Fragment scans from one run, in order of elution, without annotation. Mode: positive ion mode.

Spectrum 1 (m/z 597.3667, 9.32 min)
201.112 = 0.08
258.181 = 0.23
259.187 = 0.06
362.172 = 1.00
363.175 = 0.31
364.177 = 0.05

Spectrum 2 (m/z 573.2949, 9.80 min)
112.076 = 0.94
135.045 = 0.75
192.100 = 0.75
193.105 = 0.24
201.053 = 0.52
251.069 = 0.49
255.063 = 0.23
260.122 = 0.20
293.209 = 0.33
310.142 = 0.30
311.148 = 0.28
312.158 = 0.63
313.163 = 0.29
319.095 = 0.24
336.161 = 0.58
337.167 = 0.24
338.138 = 0.35
346.112 = 0.25
355.093 = 0.41
373.103 = 0.55
401.098 = 0.26
458.194 = 0.41
459.205 = 0.21
460.212 = 0.82
461.215 = 0.35
486.191 = 1.00
487.195 = 0.49
573.296 = 0.71

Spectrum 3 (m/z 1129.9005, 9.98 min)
323.274 = 0.04
341.285 = 0.13
359.296 = 1.00
360.299 = 0.25

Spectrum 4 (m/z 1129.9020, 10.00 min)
149.133 = 0.04
323.274 = 0.04
341.284 = 0.14
359.296 = 1.00
360.299 = 0.24

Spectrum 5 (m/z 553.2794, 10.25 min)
161.136 = 0.04
257.164 = 0.06
274.212 = 0.03
284.201 = 0.04
301.141 = 0.21
302.146 = 0.04
413.227 = 0.04
415.211 = 0.03
421.206 = 0.05
431.255 = 0.04
435.216 = 0.04
449.250 = 0.04
451.228 = 0.03
452.276 = 0.03
453.259 = 0.05
465.235 = 0.04
481.260 = 0.04
483.394 = 0.03
509.254 = 0.10
510.267 = 0.06
511.261 = 0.04
525.288 = 0.08
526.283 = 0.05
535.266 = 0.03
536.282 = 0.06
537.289 = 0.04
551.354 = 0.22
553.281 = 1.00

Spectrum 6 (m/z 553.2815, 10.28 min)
156.072 = 0.06
252.236 = 0.08
255.191 = 0.05
301.144 = 0.12
302.141 = 0.09
323.251 = 0.06
327.232 = 0.07
337.161 = 0.05
345.199 = 0.05
375.192 = 0.05
421.190 = 0.07
449.240 = 0.06
453.257 = 0.05
465.227 = 0.07
481.251 = 0.11
509.259 = 0.15
509.331 = 0.06
510.261 = 0.13
525.223 = 0.05
525.286 = 0.05
526.304 = 0.05
527.288 = 0.05
535.260 = 0.06
535.370 = 0.07
540.224 = 0.05
551.262 = 0.05
551.353 = 0.20
553.280 = 1.00

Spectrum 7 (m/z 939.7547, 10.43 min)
339.222 = 0.18
340.226 = 0.04
357.233 = 0.40
358.236 = 0.09
375.243 = 0.13
639.490 = 1.00
640.493 = 0.37
641.494 = 0.10

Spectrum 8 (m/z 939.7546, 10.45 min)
339.222 = 0.23
340.225 = 0.05
357.233 = 0.40
358.235 = 0.09
375.243 = 0.15
639.490 = 1.00
640.493 = 0.42
641.494 = 0.10

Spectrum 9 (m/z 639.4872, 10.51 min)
321.210 = 0.19
323.256 = 0.18
324.256 = 0.04
337.272 = 0.33
339.219 = 0.77
339.285 = 0.05
340.225 = 0.17
341.211 = 0.07
343.218 = 0.04
355.226 = 0.04
357.231 = 1.00
358.234 = 0.24
359.231 = 0.05
375.239 = 0.30
376.248 = 0.05
639.487 = 0.20

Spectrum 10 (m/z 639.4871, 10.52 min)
109.102 = 0.04
135.118 = 0.05
149.079 = 0.04
161.134 = 0.04
192.183 = 0.05
287.280 = 0.05
321.212 = 0.27
322.212 = 0.06
323.255 = 0.15
323.298 = 0.12
324.259 = 0.09
337.271 = 0.30
339.220 = 0.96
340.225 = 0.16
341.210 = 0.07
343.220 = 0.15
355.236 = 0.04
357.232 = 1.00
357.284 = 0.04
358.237 = 0.18
375.242 = 0.32
376.245 = 0.10
637.476 = 0.06
639.485 = 0.23

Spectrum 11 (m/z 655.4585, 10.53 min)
185.010 = 0.09
189.006 = 0.11
199.027 = 0.10
215.059 = 0.07
252.081 = 0.07
266.096 = 0.08
271.084 = 0.17
289.095 = 0.10
299.115 = 0.20
323.254 = 0.09
335.167 = 0.08
336.176 = 0.43
337.183 = 0.80
338.182 = 0.19
339.182 = 0.27
340.183 = 0.07
351.252 = 0.07
352.256 = 0.07
353.188 = 0.09
354.192 = 0.23
355.193 = 1.00
356.196 = 0.27
357.195 = 0.11
359.256 = 0.42
371.192 = 0.07
373.196 = 0.07
375.201 = 0.07
655.460 = 0.06

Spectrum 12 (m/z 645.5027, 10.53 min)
121.100 = 0.04
163.147 = 0.04
175.073 = 0.04
248.250 = 0.04
266.265 = 0.06
305.285 = 0.05
306.287 = 0.05
321.243 = 0.06
323.257 = 0.09
323.293 = 0.08
324.297 = 0.08
340.223 = 0.05
341.208 = 0.05
343.221 = 0.22
344.219 = 0.16
345.170 = 0.04
345.238 = 1.00
346.244 = 0.25
346.312 = 0.04
347.259 = 0.12
349.240 = 0.07
361.226 = 0.07
367.196 = 0.07

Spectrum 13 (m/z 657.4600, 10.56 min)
170.997 = 0.07
185.010 = 0.10
199.025 = 0.09
215.056 = 0.05
252.082 = 0.05
255.090 = 0.05
271.085 = 0.11
273.081 = 0.06
299.115 = 0.12
321.240 = 0.17
323.255 = 0.14
336.176 = 0.24
337.181 = 0.63
338.184 = 0.14
339.183 = 0.19
340.184 = 0.07
341.177 = 0.08
354.189 = 0.07
355.191 = 0.66
356.196 = 0.21
357.194 = 0.14
358.194 = 0.08
359.255 = 1.00
360.257 = 0.12
373.191 = 0.09
375.191 = 0.05
655.456 = 0.05
657.458 = 0.07

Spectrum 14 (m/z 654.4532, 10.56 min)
185.010 = 0.11
189.007 = 0.06
199.024 = 0.07
203.021 = 0.05
238.067 = 0.09
252.080 = 0.08
253.084 = 0.06
270.091 = 0.05
271.085 = 0.15
299.112 = 0.17
321.239 = 0.09
323.258 = 0.07
335.169 = 0.12
336.176 = 0.63
337.181 = 1.00
338.185 = 0.12
339.183 = 0.22
340.184 = 0.07
351.251 = 0.39
352.255 = 0.12
353.178 = 0.13
353.188 = 0.09
354.189 = 0.25
355.193 = 0.98
356.195 = 0.22
357.195 = 0.17
359.255 = 0.07
373.192 = 0.12

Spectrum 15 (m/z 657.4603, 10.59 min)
185.010 = 0.10
189.006 = 0.10
199.027 = 0.08
215.057 = 0.07
238.065 = 0.09
271.085 = 0.12
285.100 = 0.11
299.115 = 0.18
301.110 = 0.08
321.240 = 0.19
323.257 = 0.16
336.176 = 0.28
337.181 = 0.99
338.185 = 0.15
339.182 = 0.25
340.189 = 0.09
341.178 = 0.08
353.174 = 0.07
354.189 = 0.13
355.192 = 0.91
356.196 = 0.25
357.195 = 0.16
359.194 = 0.07
359.256 = 1.00
359.306 = 0.07
360.259 = 0.16
373.191 = 0.15
655.458 = 0.08

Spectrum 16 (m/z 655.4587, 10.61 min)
170.996 = 0.08
185.011 = 0.11
189.005 = 0.08
199.026 = 0.11
203.020 = 0.07
213.042 = 0.08
238.066 = 0.12
252.080 = 0.07
271.085 = 0.19
289.096 = 0.10
299.116 = 0.20
321.241 = 0.08
334.160 = 0.09
335.168 = 0.14
336.176 = 0.50
337.182 = 0.96
338.185 = 0.21
339.182 = 0.30
340.185 = 0.07
351.250 = 0.07
352.254 = 0.07
354.193 = 0.15
355.194 = 1.00
356.196 = 0.32
357.194 = 0.14
359.256 = 0.24
373.193 = 0.10
655.457 = 0.09

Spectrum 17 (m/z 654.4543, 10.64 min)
170.996 = 0.09
185.011 = 0.17
215.057 = 0.17
238.065 = 0.10
271.084 = 0.22
289.095 = 0.14
299.115 = 0.15
321.239 = 0.31
335.166 = 0.13
336.176 = 0.50
337.181 = 0.81
338.185 = 0.20
339.183 = 0.22
351.253 = 0.11
352.177 = 0.10
353.178 = 0.41
354.189 = 0.24
355.192 = 0.88
356.195 = 0.16
357.189 = 0.16
359.258 = 0.10
370.189 = 0.14
371.188 = 1.00
372.191 = 0.28
373.189 = 0.41
374.191 = 0.13
375.187 = 0.10
389.203 = 0.10

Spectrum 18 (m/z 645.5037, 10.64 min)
109.100 = 0.06
121.100 = 0.07
124.119 = 0.06
135.119 = 0.06
147.120 = 0.07
149.132 = 0.09
150.137 = 0.07
245.235 = 0.05
265.249 = 0.05
266.265 = 0.07
287.270 = 0.07
304.259 = 0.10
321.240 = 0.24
322.247 = 0.09
323.296 = 0.06
324.303 = 0.07
343.222 = 1.00
344.223 = 0.37
345.236 = 0.77
346.244 = 0.20
349.181 = 0.07
349.239 = 0.13
350.188 = 0.06
350.267 = 0.08
361.222 = 0.09
367.194 = 0.08
381.188 = 0.06
630.433 = 0.20

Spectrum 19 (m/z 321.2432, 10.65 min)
90.938 = 0.06
95.050 = 0.07
95.086 = 0.10
97.105 = 0.06
105.073 = 0.07
107.087 = 0.15
119.088 = 0.07
121.101 = 0.15
131.086 = 0.07
135.119 = 0.16
137.131 = 0.09
139.113 = 0.06
145.103 = 0.10
147.119 = 0.07
149.133 = 0.15
161.206 = 0.05
163.151 = 0.14
165.092 = 0.07
167.146 = 0.06
177.165 = 0.06
181.162 = 0.06
195.179 = 0.06
201.162 = 0.07
227.184 = 0.06
234.019 = 0.05
287.237 = 0.07
288.242 = 0.06
321.240 = 1.00

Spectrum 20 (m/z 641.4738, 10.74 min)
109.102 = 0.05
123.119 = 0.05
133.101 = 0.05
141.130 = 0.07
149.132 = 0.04
245.227 = 0.05
253.253 = 0.04
263.235 = 0.06
281.248 = 0.10
299.258 = 0.21
300.262 = 0.07
321.243 = 0.08
323.295 = 0.04
343.223 = 1.00
343.272 = 0.05
344.225 = 0.16
345.229 = 0.06
349.273 = 0.06

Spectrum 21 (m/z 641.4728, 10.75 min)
109.101 = 0.04
141.129 = 0.08
151.146 = 0.07
245.229 = 0.05
253.253 = 0.09
263.234 = 0.08
281.248 = 0.13
299.256 = 0.32
300.260 = 0.09
305.288 = 0.04
321.242 = 0.14
323.298 = 0.05
341.207 = 0.05
343.222 = 1.00
344.224 = 0.28
349.270 = 0.06
361.234 = 0.05

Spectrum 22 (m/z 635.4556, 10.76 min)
119.085 = 0.05
141.124 = 0.10
203.184 = 0.06
245.222 = 0.06
253.257 = 0.13
281.247 = 0.07
299.260 = 0.22
305.290 = 0.09
321.238 = 0.62
322.242 = 0.16
327.227 = 0.09
334.231 = 0.09
335.130 = 0.12
335.210 = 0.09
335.260 = 0.06
337.208 = 0.69
338.215 = 0.18
339.201 = 0.19
341.211 = 0.12
354.198 = 0.06
355.216 = 1.00
356.220 = 0.20
357.223 = 0.09
373.227 = 0.47
374.228 = 0.13
375.227 = 0.07
633.404 = 0.06
635.453 = 0.34

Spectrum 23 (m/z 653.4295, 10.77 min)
185.010 = 0.10
215.059 = 0.21
217.055 = 0.07
271.083 = 0.25
273.079 = 0.11
284.091 = 0.07
289.096 = 0.09
291.091 = 0.06
297.097 = 0.06
299.114 = 0.11
321.239 = 0.07
350.155 = 0.07
352.170 = 0.15
353.176 = 0.44
354.179 = 0.10
355.177 = 0.33
356.181 = 0.07
357.176 = 0.09
370.191 = 0.12
371.189 = 1.00
372.191 = 0.27
373.189 = 0.52
374.193 = 0.18
375.183 = 0.19
389.200 = 0.07
391.198 = 0.11
651.430 = 0.14
653.427 = 0.14

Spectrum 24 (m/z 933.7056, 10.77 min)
337.204 = 0.11
355.215 = 0.26
356.219 = 0.06
373.227 = 0.10
635.456 = 1.00
636.459 = 0.45
637.463 = 0.11

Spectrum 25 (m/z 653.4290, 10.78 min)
173.014 = 0.09
185.011 = 0.07
215.057 = 0.21
217.053 = 0.12
271.084 = 0.19
272.090 = 0.07
273.078 = 0.11
283.090 = 0.07
289.093 = 0.13
299.114 = 0.13
321.237 = 0.09
334.159 = 0.07
350.152 = 0.09
352.173 = 0.17
353.177 = 0.46
354.180 = 0.09
355.177 = 0.29
356.181 = 0.08
357.176 = 0.11
370.189 = 0.11
371.187 = 1.00
372.191 = 0.18
373.188 = 0.50
374.190 = 0.17
375.185 = 0.17
391.198 = 0.16
651.424 = 0.12
653.429 = 0.20

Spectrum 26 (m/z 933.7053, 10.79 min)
337.205 = 0.12
355.216 = 0.24
356.218 = 0.05
373.224 = 0.11
635.456 = 1.00
636.459 = 0.40
637.460 = 0.08

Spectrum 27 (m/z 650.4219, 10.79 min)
185.011 = 0.06
212.049 = 0.06
215.058 = 0.17
257.070 = 0.06
271.083 = 0.13
284.094 = 0.06
285.078 = 0.07
289.096 = 0.06
299.113 = 0.07
308.179 = 0.09
321.240 = 0.14
332.145 = 0.08
334.157 = 0.12
350.155 = 0.16
351.163 = 0.08
352.173 = 0.26
353.176 = 0.42
354.183 = 0.12
355.179 = 0.15
369.189 = 0.08
370.190 = 0.23
371.188 = 1.00
371.243 = 0.07
372.192 = 0.28
373.188 = 0.35
374.190 = 0.06
391.197 = 0.12
648.431 = 0.08

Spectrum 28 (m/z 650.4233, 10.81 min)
215.057 = 0.13
271.085 = 0.17
283.090 = 0.06
284.093 = 0.05
287.098 = 0.05
289.096 = 0.09
299.116 = 0.12
321.239 = 0.12
332.150 = 0.07
334.159 = 0.10
350.154 = 0.14
350.264 = 0.06
351.167 = 0.07
352.172 = 0.28
353.178 = 0.32
354.183 = 0.12
355.178 = 0.13
356.185 = 0.06
369.188 = 0.07
370.192 = 0.19
371.189 = 1.00
372.192 = 0.21
373.190 = 0.33
389.198 = 0.06
391.201 = 0.06
647.433 = 0.07
648.429 = 0.05
650.424 = 0.07

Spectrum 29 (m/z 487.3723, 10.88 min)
137.140 = 0.12
149.131 = 0.14
151.015 = 0.12
159.094 = 0.10
161.131 = 0.15
169.118 = 0.10
177.165 = 0.15
187.117 = 0.11
187.160 = 0.10
203.837 = 0.12
263.234 = 0.17
273.132 = 0.11
308.201 = 0.10
310.309 = 0.15
321.273 = 0.20
322.269 = 0.13
337.206 = 0.51
338.210 = 0.19
355.216 = 1.00
356.221 = 0.40
357.226 = 0.11
359.212 = 0.11
373.228 = 0.45
374.227 = 0.17
377.240 = 0.11
398.363 = 0.11
457.117 = 0.10
485.364 = 0.57

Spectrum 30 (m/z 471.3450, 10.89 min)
98.984 = 0.11
111.117 = 0.09
121.100 = 0.06
124.047 = 0.06
135.118 = 0.07
143.078 = 0.06
152.077 = 0.07
154.062 = 0.07
155.007 = 0.18
185.132 = 0.07
201.119 = 0.07
205.165 = 0.06
213.086 = 0.08
229.052 = 0.06
245.153 = 0.06
268.887 = 0.06
269.181 = 0.07
319.085 = 0.07
321.277 = 0.10
337.209 = 0.10
338.217 = 0.09
356.210 = 0.07
370.291 = 0.07
374.225 = 0.09
399.320 = 0.06
404.992 = 0.09
469.337 = 0.08
471.342 = 1.00

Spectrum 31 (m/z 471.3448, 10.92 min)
93.074 = 0.11
98.985 = 0.10
111.046 = 0.12
155.010 = 0.34
165.091 = 0.12
170.088 = 0.10
189.180 = 0.11
205.048 = 0.10
238.059 = 0.11
255.175 = 0.10
269.178 = 0.12
313.359 = 0.10
321.274 = 0.11
337.202 = 0.26
339.221 = 0.10
355.213 = 0.25
356.222 = 0.19
361.309 = 0.11
363.370 = 0.11
375.242 = 0.13
383.240 = 0.11
383.855 = 0.12
390.284 = 0.10
418.277 = 0.13
429.200 = 0.10
429.304 = 0.13
466.175 = 0.12
471.341 = 1.00

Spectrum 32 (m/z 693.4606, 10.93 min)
215.056 = 0.22
271.086 = 0.27
272.101 = 0.17
291.088 = 0.23
297.102 = 0.20
299.258 = 0.26
321.240 = 0.80
322.246 = 0.19
353.175 = 0.24
355.177 = 0.26
355.215 = 0.18
367.220 = 0.19
370.184 = 0.42
371.187 = 0.78
373.191 = 0.22
374.191 = 0.35
375.189 = 0.32
388.188 = 0.43
389.198 = 0.18
391.199 = 0.19
392.219 = 1.00
393.224 = 0.78
394.227 = 0.21
394.327 = 0.27
395.212 = 0.17
395.270 = 0.19
399.251 = 0.18
415.202 = 0.17

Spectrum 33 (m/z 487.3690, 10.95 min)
106.082 = 0.16
109.102 = 0.30
135.044 = 0.15
136.160 = 0.18
141.125 = 0.19
145.065 = 0.15
162.093 = 0.19
162.202 = 0.15
193.088 = 0.16
263.233 = 0.28
307.197 = 0.14
310.305 = 0.15
321.229 = 0.16
321.274 = 0.30
337.202 = 0.90
338.214 = 0.15
340.272 = 0.16
355.219 = 1.00
355.273 = 0.17
356.218 = 0.25
362.189 = 0.15
373.226 = 0.69
374.226 = 0.32
397.275 = 0.18
431.730 = 0.16
448.156 = 0.17
483.396 = 0.16
485.358 = 0.62

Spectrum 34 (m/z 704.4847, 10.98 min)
321.240 = 0.65
322.243 = 0.13
404.220 = 0.06
406.235 = 1.00
407.238 = 0.26

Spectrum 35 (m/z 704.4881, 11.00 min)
321.241 = 0.64
322.243 = 0.19
404.218 = 0.04
406.236 = 1.00
407.239 = 0.25
408.244 = 0.04

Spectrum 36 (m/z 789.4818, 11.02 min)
321.246 = 0.05
338.207 = 0.04
355.213 = 0.05
404.218 = 0.15
405.230 = 0.04
406.234 = 1.00
407.238 = 0.28
408.244 = 0.07
491.278 = 0.05

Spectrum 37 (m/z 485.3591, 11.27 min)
95.085 = 0.04
111.081 = 0.03
121.104 = 0.04
132.101 = 0.04
133.104 = 0.04
146.085 = 0.04
163.011 = 0.04
169.108 = 0.05
175.000 = 0.04
186.065 = 0.04
187.154 = 0.04
190.167 = 0.03
217.074 = 0.04
220.190 = 0.04
231.163 = 0.03
232.077 = 0.04
239.057 = 0.03
254.994 = 0.05
300.199 = 0.04
301.199 = 0.03
307.117 = 0.04
378.043 = 0.03
423.210 = 0.03
428.230 = 0.04
482.369 = 0.04
483.347 = 0.08
483.383 = 0.05
485.360 = 1.00

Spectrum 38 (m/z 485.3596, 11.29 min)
121.098 = 0.05
131.100 = 0.05
132.085 = 0.05
135.082 = 0.05
152.075 = 0.05
155.007 = 0.04
177.162 = 0.04
181.155 = 0.05
186.986 = 0.04
200.018 = 0.04
207.082 = 0.05
208.099 = 0.06
209.136 = 0.05
211.173 = 0.04
218.195 = 0.04
269.226 = 0.05
313.272 = 0.07
369.126 = 0.04
372.260 = 0.05
372.805 = 0.05
382.062 = 0.05
435.799 = 0.05
451.799 = 0.05
478.243 = 0.06
483.308 = 0.05
483.343 = 0.11
483.381 = 0.05
485.359 = 1.00

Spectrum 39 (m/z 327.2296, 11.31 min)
92.059 = 0.08
98.977 = 0.10
105.071 = 0.19
110.099 = 0.09
111.084 = 0.08
131.052 = 0.14
135.970 = 0.08
141.072 = 0.08
158.105 = 0.08
164.104 = 0.09
166.050 = 0.09
170.981 = 0.08
178.060 = 0.10
181.139 = 0.08
195.060 = 0.08
212.876 = 0.11
215.887 = 0.08
216.200 = 0.08
227.011 = 0.08
230.137 = 0.10
256.256 = 0.08
271.262 = 0.08
304.192 = 0.09
312.318 = 0.09
313.145 = 0.08
317.171 = 0.10
325.213 = 0.11
327.229 = 1.00

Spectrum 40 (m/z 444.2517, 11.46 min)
103.907 = 0.11
112.078 = 0.11
121.067 = 0.14
135.118 = 0.15
136.076 = 0.37
147.046 = 0.17
147.063 = 0.12
148.115 = 0.11
149.096 = 0.43
150.100 = 0.20
165.052 = 0.18
165.091 = 1.00
166.094 = 0.11
182.079 = 0.15
189.125 = 0.12
203.109 = 0.29
206.145 = 0.11
219.173 = 0.11
231.137 = 0.17
235.137 = 0.11
248.102 = 0.11
271.206 = 0.11
281.856 = 0.11
302.148 = 0.13
313.271 = 0.11
365.164 = 0.12
427.371 = 0.17
444.250 = 0.60

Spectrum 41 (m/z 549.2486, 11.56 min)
113.070 = 0.03
179.141 = 0.04
197.130 = 0.04
227.143 = 0.03
293.179 = 0.04
299.197 = 0.04
329.199 = 0.05
335.169 = 0.05
381.323 = 0.03
420.228 = 0.04
421.240 = 0.10
433.198 = 0.05
434.205 = 0.04
447.419 = 0.03
461.203 = 0.08
462.198 = 0.03
476.213 = 0.04
493.254 = 0.06
494.268 = 0.06
521.255 = 0.32
521.340 = 0.04
522.258 = 0.17
523.269 = 0.08
524.281 = 0.04
530.922 = 0.03
546.479 = 0.05
547.500 = 0.04
549.249 = 1.00

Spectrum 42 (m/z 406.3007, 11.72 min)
75.974 = 0.18
113.001 = 0.15
135.120 = 0.28
139.039 = 0.21
147.120 = 0.18
172.912 = 0.17
173.103 = 0.17
191.110 = 0.22
193.049 = 0.17
197.005 = 0.17
209.043 = 0.19
221.081 = 0.18
226.062 = 0.18
229.067 = 0.17
241.120 = 0.23
245.137 = 0.15
245.190 = 0.15
247.136 = 0.15
255.060 = 0.15
264.081 = 0.15
278.914 = 0.17
281.180 = 0.31
287.241 = 0.18
297.046 = 0.16
298.806 = 0.18
318.201 = 0.16
331.235 = 0.15
406.299 = 1.00

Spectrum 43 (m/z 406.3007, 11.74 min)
98.976 = 0.17
110.981 = 0.20
113.002 = 0.17
121.067 = 0.16
121.104 = 0.16
133.106 = 0.19
137.129 = 0.16
149.024 = 0.19
160.974 = 0.30
168.815 = 0.18
177.019 = 0.19
205.025 = 0.16
221.019 = 0.17
223.039 = 0.17
229.118 = 0.20
232.073 = 0.17
233.074 = 0.16
260.098 = 0.18
270.147 = 0.17
282.831 = 0.16
283.092 = 0.17
299.191 = 0.32
301.064 = 0.16
306.093 = 0.25
317.205 = 0.22
363.324 = 0.16
399.173 = 0.20
406.299 = 1.00

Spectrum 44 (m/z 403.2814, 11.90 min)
95.091 = 0.03
109.103 = 0.05
121.104 = 0.03
123.048 = 0.03
137.131 = 0.04
147.115 = 0.03
162.020 = 0.03
163.147 = 0.03
177.095 = 0.03
185.023 = 0.03
187.064 = 0.02
197.035 = 0.02
202.174 = 0.03
203.020 = 0.03
216.062 = 0.03
217.039 = 0.02
278.077 = 0.03
319.189 = 0.03
337.202 = 0.03
342.210 = 0.03
342.810 = 0.03
342.883 = 0.03
343.257 = 0.04
350.392 = 0.03
351.204 = 0.03
357.268 = 0.03
401.264 = 0.04
403.280 = 1.00

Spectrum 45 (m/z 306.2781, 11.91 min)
95.085 = 0.27
98.061 = 0.26
107.086 = 0.44
109.104 = 0.17
121.066 = 0.25
121.099 = 0.18
123.117 = 0.22
131.086 = 0.25
132.090 = 0.18
133.101 = 0.30
145.102 = 0.18
146.105 = 0.19
147.115 = 0.47
148.119 = 0.21
149.131 = 0.34
161.134 = 0.24
163.149 = 0.19
168.136 = 0.23
185.140 = 0.18
193.118 = 0.18
199.146 = 0.18
203.179 = 0.35
205.192 = 0.17
259.244 = 0.27
269.224 = 0.28
270.226 = 0.24
287.236 = 0.38
306.277 = 1.00

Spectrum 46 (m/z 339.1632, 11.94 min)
139.005 = 0.36
140.985 = 0.51
143.000 = 0.24
152.997 = 0.49
153.019 = 0.66
153.993 = 0.24
155.002 = 0.37
157.016 = 0.26
158.976 = 0.27
164.105 = 0.24
165.019 = 0.27
167.039 = 0.40
170.993 = 1.00
174.991 = 0.37
179.010 = 0.38
181.016 = 0.25
184.987 = 0.49
185.008 = 0.58
186.985 = 0.25
189.004 = 0.84
191.006 = 0.42
193.028 = 0.25
199.007 = 0.26
201.015 = 0.26
213.020 = 0.24
213.040 = 0.26
225.040 = 0.28
227.042 = 0.39

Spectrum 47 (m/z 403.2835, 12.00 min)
108.091 = 0.01
109.102 = 0.02
121.060 = 0.01
121.849 = 0.02
122.110 = 0.01
125.020 = 0.04
131.089 = 0.01
133.065 = 0.02
134.103 = 0.01
170.994 = 0.01
173.797 = 0.01
188.980 = 0.01
203.179 = 0.01
207.068 = 0.01
215.137 = 0.01
223.987 = 0.01
281.132 = 0.01
287.124 = 0.01
312.237 = 0.02
319.192 = 0.02
324.290 = 0.01
326.233 = 0.02
333.293 = 0.02
337.219 = 0.01
343.259 = 0.02
396.841 = 0.02
399.232 = 0.02
403.281 = 1.00

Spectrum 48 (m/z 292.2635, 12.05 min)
95.047 = 0.08
95.090 = 0.08
105.076 = 0.09
107.084 = 0.08
110.068 = 0.07
112.078 = 0.23
115.967 = 0.14
120.091 = 0.07
124.113 = 0.07
125.096 = 0.07
135.120 = 0.14
138.087 = 0.14
149.134 = 0.08
151.103 = 0.08
152.104 = 0.08
165.078 = 0.08
166.119 = 0.12
169.182 = 0.09
180.890 = 0.07
182.152 = 0.07
186.106 = 0.08
189.169 = 0.08
197.066 = 0.08
204.883 = 0.07
235.157 = 0.08
264.276 = 0.10
275.208 = 0.07
292.261 = 1.00

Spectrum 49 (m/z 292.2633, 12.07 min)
95.089 = 0.21
95.113 = 0.15
112.074 = 0.18
115.965 = 0.12
119.883 = 0.09
123.963 = 0.10
124.111 = 0.12
126.016 = 0.09
129.069 = 0.10
133.095 = 0.13
137.091 = 0.11
149.131 = 0.11
151.132 = 0.09
157.022 = 0.11
171.002 = 0.09
175.926 = 0.09
177.159 = 0.10
192.186 = 0.10
207.180 = 0.17
207.214 = 0.11
208.181 = 0.12
221.135 = 0.10
226.906 = 0.09
241.015 = 0.09
251.133 = 0.10
251.183 = 0.10
255.130 = 0.09
292.261 = 1.00

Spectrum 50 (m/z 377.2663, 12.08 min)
109.099 = 0.12
113.062 = 0.21
121.063 = 0.14
156.984 = 0.11
157.019 = 0.12
164.998 = 0.11
165.021 = 0.14
169.016 = 0.13
170.996 = 0.14
174.989 = 0.38
183.043 = 0.28
185.010 = 0.36
187.008 = 0.13
189.006 = 0.27
194.009 = 0.11
196.043 = 0.16
198.999 = 0.14
199.026 = 0.22
201.007 = 0.19
201.057 = 0.11
209.015 = 0.14
221.092 = 0.14
223.025 = 0.16
239.058 = 0.11
245.215 = 0.12
265.249 = 0.12
335.164 = 0.11
377.265 = 1.00

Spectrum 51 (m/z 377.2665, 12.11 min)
113.060 = 0.22
116.984 = 0.13
125.023 = 0.14
131.001 = 0.15
132.003 = 0.15
140.984 = 0.16
141.001 = 0.13
150.981 = 0.13
151.005 = 0.14
166.008 = 0.15
170.991 = 0.32
171.024 = 0.12
174.988 = 0.26
177.022 = 0.15
181.053 = 0.14
185.009 = 0.17
189.006 = 0.21
199.004 = 0.16
203.024 = 0.15
211.026 = 0.17
229.037 = 0.12
231.025 = 0.15
239.057 = 0.15
241.056 = 0.14
295.262 = 0.12
319.195 = 0.12
337.163 = 0.14
377.266 = 1.00

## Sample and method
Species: Homo sapiens
Acquired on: maXis
Study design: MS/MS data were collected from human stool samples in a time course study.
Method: maXis instrument, MS/MS
Material: stool
Study: Human Stool Study from Human Stool
Accession: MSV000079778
